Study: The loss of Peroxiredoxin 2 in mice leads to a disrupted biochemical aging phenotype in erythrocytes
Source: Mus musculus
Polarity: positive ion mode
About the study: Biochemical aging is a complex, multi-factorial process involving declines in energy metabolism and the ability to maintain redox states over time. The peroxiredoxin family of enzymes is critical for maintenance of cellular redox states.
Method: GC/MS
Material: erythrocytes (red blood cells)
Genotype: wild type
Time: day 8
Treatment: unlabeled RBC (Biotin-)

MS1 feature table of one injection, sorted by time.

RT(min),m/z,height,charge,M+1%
15.27,205.1,1.5e5,-,-
15.27,55.1,8.1e4,-,-
15.28,428.8,1.1e5,-,-
15.28,284.2,7.1e4,-,-
15.28,115.0,6.0e4,-,-
15.28,355.6,5.9e4,-,-
15.28,130.2,5.8e4,-,-
15.29,326.0,8.1e4,-,-
15.29,340.6,2.2e5,-,-
15.29,430.1,8.9e4,-,-
15.29,356.2,7.3e4,-,-
15.29,266.5,7.2e4,-,-
15.29,131.2,6.1e4,-,-
15.30,415.0,9.5e4,-,-
15.31,146.4,1.4e5,-,-
15.31,222.1,6.0e4,-,-
15.32,163.1,7.9e4,-,-
15.32,250.4,6.0e4,-,-
15.32,283.9,5.9e4,-,-
15.33,96.9,7.9e4,-,-
15.33,265.7,7.0e4,-,-
15.33,72.1,1.4e5,-,-
15.33,190.2,6.5e4,-,-
15.34,95.8,1.7e5,-,-
15.34,145.8,8.7e4,-,-
15.34,268.1,7.5e4,-,-
15.34,119.0,8.3e4,-,-
15.35,280.3,1.3e5,-,-
15.36,299.2,6.4e4,-,-
15.36,324.8,1.6e5,-,-
15.36,71.4,7.7e4,-,-
15.37,204.6,1.4e5,-,-
15.37,117.1,9.6e4,-,-
15.37,163.1,7.2e4,-,-
15.37,131.3,6.7e4,-,-
15.37,266.2,9.6e4,-,-
15.37,149.1,9.1e4,-,-
15.38,132.7,1.8e5,-,-
15.38,96.9,9.8e4,-,-
15.38,177.1,7.5e4,-,-
15.38,342.1,1.8e5,-,-
15.39,253.2,7.2e4,-,-
15.39,95.2,6.1e4,-,-
15.39,146.1,9.6e4,-,-
15.39,130.9,7.1e4,-,-
15.40,89.1,6.8e4,-,-
15.40,135.3,6.7e4,-,-
15.40,269.1,6.7e4,-,-
15.41,251.1,7.1e4,-,-
15.41,125.1,5.9e4,-,-
15.41,176.2,5.8e4,-,-
15.41,135.1,1.1e5,-,-
15.41,328.1,8.3e4,-,-
15.42,340.4,1.4e5,-,-
15.42,326.0,9.8e4,-,-
15.42,283.1,1.7e5,-,-
15.42,134.1,8.5e4,-,-
15.42,339.2,5.9e4,-,-
15.43,176.9,7.4e4,-,-
15.43,194.1,6.4e4,-,-
15.43,146.1,9.7e4,-,-
15.44,205.1,1.6e5,-,-
15.44,95.4,9.3e4,-,-
15.44,295.3,7.3e4,-,-
15.44,210.1,8.5e4,-,-
15.44,59.1,8.1e4,-,-
15.45,339.9,6.2e4,-,-
15.45,192.1,1.3e5,-,-
15.45,103.0,7.1e4,-,-
15.45,431.1,6.8e4,-,-
15.46,205.5,1.5e5,-,-
15.46,146.6,1.3e5,-,-
15.46,132.2,6.3e4,-,-
15.46,55.1,6.1e4,-,-
15.47,324.6,1.1e5,-,-
15.47,96.8,7.1e4,-,-
15.47,95.0,6.4e4,-,-
15.47,179.1,7.4e4,-,-
15.47,220.6,7.3e4,-,-
15.47,323.4,6.1e4,-,-
15.47,57.2,6.0e4,-,-
15.48,249.1,9.3e4,-,-
15.49,190.7,1.5e5,-,-
15.49,268.2,6.5e4,-,-
15.49,253.2,6.1e4,-,-
15.49,146.6,1.9e5,-,-
15.49,430.1,9.1e4,-,-
15.49,401.1,7.2e4,-,-
15.49,103.1,6.9e4,-,-
15.49,355.0,1.2e5,-,-
15.50,248.7,8.0e4,-,-
15.50,75.1,2.3e5,1,13
15.50,221.2,2.1e5,1,24
15.50,295.1,7.6e4,-,-
15.50,237.1,7.5e4,-,-
15.51,117.1,7.5e4,-,-
15.51,279.2,7.2e4,-,-
15.51,194.1,7.1e4,-,-
15.51,489.1,6.5e4,-,-
15.51,177.2,6.0e4,-,-
15.51,340.6,1.4e5,-,-
15.52,328.0,7.9e4,-,-
15.52,190.3,9.5e4,-,-
15.52,119.1,8.1e4,-,-
15.52,87.2,7.3e4,-,-
15.53,179.0,1.1e5,-,-
15.53,356.1,7.2e4,-,-
15.53,355.2,1.4e5,-,-
15.53,163.1,8.5e4,-,-
15.54,264.2,7.6e4,-,-
15.54,133.1,2.3e5,-,-
15.55,219.2,7.0e4,-,-
15.55,326.2,6.2e4,-,-
15.55,192.6,1.1e5,-,-
15.56,339.6,6.9e4,-,-
15.56,354.6,6.1e4,-,-
15.57,204.7,7.7e4,-,-
15.57,295.0,6.4e4,-,-
15.58,324.2,8.3e4,-,-
15.58,399.1,8.0e4,-,-
15.58,119.1,7.6e4,-,-
15.58,115.0,6.6e4,-,-
15.58,192.1,1.1e5,-,-
15.58,414.8,6.5e4,-,-
15.59,267.1,2.2e5,-,-
15.59,197.2,6.4e4,-,-
15.59,195.1,8.2e4,-,-
15.59,327.3,6.3e4,-,-
15.60,72.3,1.8e5,-,-
15.60,148.1,1.4e5,-,-
15.60,280.1,8.0e4,-,-
15.60,58.2,6.7e4,-,-
15.61,266.3,7.3e4,-,-
15.61,339.9,6.7e4,-,-
15.61,146.2,8.4e4,-,-
15.62,192.4,9.0e4,-,-
15.63,176.4,6.8e4,-,-
15.63,87.0,6.5e4,-,-
15.63,253.1,6.3e4,-,-
15.64,145.2,6.4e4,-,-
15.64,96.9,9.4e4,-,-
15.65,340.5,1.5e5,-,-
15.65,265.1,1.4e5,-,-
15.65,430.1,8.8e4,-,-
15.65,414.9,8.4e4,-,-
15.65,210.2,6.4e4,-,-
15.65,190.0,6.0e4,-,-
15.66,135.1,9.4e4,-,-
15.66,429.3,1.3e5,-,-
15.66,324.3,6.9e4,-,-
15.67,326.1,1.2e5,-,-
15.67,357.2,6.4e4,-,-
15.67,264.8,6.5e4,-,-
15.68,165.0,6.0e4,-,-
15.68,205.7,1.0e5,-,-
15.68,220.8,1.0e5,-,-
15.68,59.1,9.9e4,-,-
15.68,343.1,1.4e5,-,-
15.68,97.1,7.4e4,-,-
15.69,280.1,1.3e5,-,-
15.69,325.9,8.8e4,-,-
15.69,89.3,7.0e4,-,-
15.69,401.2,6.6e4,-,-
15.69,71.7,6.4e4,-,-
15.69,340.6,1.1e5,-,-
15.71,146.0,1.0e5,-,-
15.71,103.1,6.8e4,-,-
15.71,161.1,5.9e4,-,-
15.71,192.2,1.4e5,-,-
15.71,219.2,6.5e4,-,-
15.71,203.3,6.5e4,-,-
15.71,280.6,2.4e5,-,-
15.71,119.1,1.1e5,-,-
15.72,222.2,6.9e4,-,-
15.72,311.1,6.1e4,-,-
15.73,190.7,1.4e5,-,-
15.73,340.2,9.6e4,-,-
15.73,149.1,9.4e4,-,-
15.73,220.3,5.9e4,-,-
15.74,132.3,8.7e4,-,-
15.74,95.4,8.1e4,-,-
15.74,204.9,1.3e5,-,-
15.74,295.2,7.2e4,1,28
15.75,324.7,1.3e5,-,-
15.75,355.1,2.3e5,-,-
15.75,249.1,1.1e5,-,-
15.75,417.1,7.0e4,-,-
15.75,268.1,6.8e4,-,-
15.76,269.1,6.9e4,-,-
15.76,190.3,6.6e4,-,-
15.76,250.9,6.1e4,-,-
15.76,343.1,1.3e5,-,-
15.76,119.1,6.8e4,-,-
15.76,221.2,1.7e5,-,-
15.76,179.1,6.7e4,-,-
15.76,194.1,6.3e4,-,-
15.76,428.4,6.2e4,-,-
15.77,205.2,1.7e5,-,-
15.77,401.1,9.0e4,-,-
15.77,145.8,6.8e4,-,-
